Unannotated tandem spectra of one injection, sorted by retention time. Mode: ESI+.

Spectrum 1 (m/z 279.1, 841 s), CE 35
261.0, 100
260.2, 46
126.9, 33
144.8, 27
96.9, 12
108.8, 9
243.0, 9
233.0, 6
134.9, 6
99.0, 4
162.9, 4
84.9, 4
232.1, 3
88.9, 2

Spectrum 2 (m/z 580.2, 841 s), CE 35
238.0, 100
221.0, 6
202.0, 3

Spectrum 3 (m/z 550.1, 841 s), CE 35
238.0, 100
221.0, 7
202.0, 6
184.0, 2

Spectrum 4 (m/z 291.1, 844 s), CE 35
175.0, 100
256.1, 11
245.1, 10
213.2, 8
217.1, 8
273.1, 6
158.0, 5
274.2, 5
157.0, 4
210.1, 4
231.0, 3
232.1, 3
116.0, 3

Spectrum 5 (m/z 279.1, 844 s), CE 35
261.0, 100
126.8, 33
144.9, 26
96.8, 12
243.0, 11
233.0, 7
134.9, 7
99.0, 6
108.9, 5
162.8, 4
84.9, 4
232.3, 3
224.8, 2

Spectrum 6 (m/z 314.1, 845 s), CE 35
279.0, 100
260.9, 9
296.0, 5
134.9, 3

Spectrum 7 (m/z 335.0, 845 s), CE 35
245.0, 100
317.1, 54
203.0, 41
275.1, 35
316.2, 27
147.0, 9
318.2, 8
215.1, 8
305.2, 7
173.1, 7
201.3, 5
155.2, 5
172.0, 4
307.3, 4

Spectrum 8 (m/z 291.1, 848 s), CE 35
175.0, 100
256.0, 5
231.1, 3
273.1, 3
158.0, 2
157.1, 2

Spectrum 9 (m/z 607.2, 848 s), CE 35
589.2, 100
478.1, 92
284.8, 44
474.7, 34
460.0, 30
588.4, 23
323.0, 18
325.1, 17
342.7, 17
457.2, 12
532.3, 11
571.1, 11
377.2, 8
436.9, 6

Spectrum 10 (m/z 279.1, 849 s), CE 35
261.0, 100
126.9, 42
144.9, 34
243.0, 12
96.8, 11
108.9, 9
233.1, 8
134.9, 6
98.9, 5
84.9, 5
262.1, 4
162.9, 3
232.5, 2
224.9, 2

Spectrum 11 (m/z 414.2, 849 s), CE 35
118.0, 100
396.1, 38
279.0, 29
395.5, 6
252.1, 5
280.1, 3
260.9, 3

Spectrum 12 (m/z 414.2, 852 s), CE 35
118.0, 100
396.1, 45
279.1, 29
395.5, 6
234.2, 6
378.2, 5
280.0, 5
293.2, 4
397.5, 2

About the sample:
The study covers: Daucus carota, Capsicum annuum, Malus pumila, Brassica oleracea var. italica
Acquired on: LTQ-FT (Thermo Fisher Scientific)
Run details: isolate: KDRI2022_SE62_KP007; organism: Vitis sp.; tissue: flesh of fruit
Title: LC-MS analysis of 15 vegetables and fruits
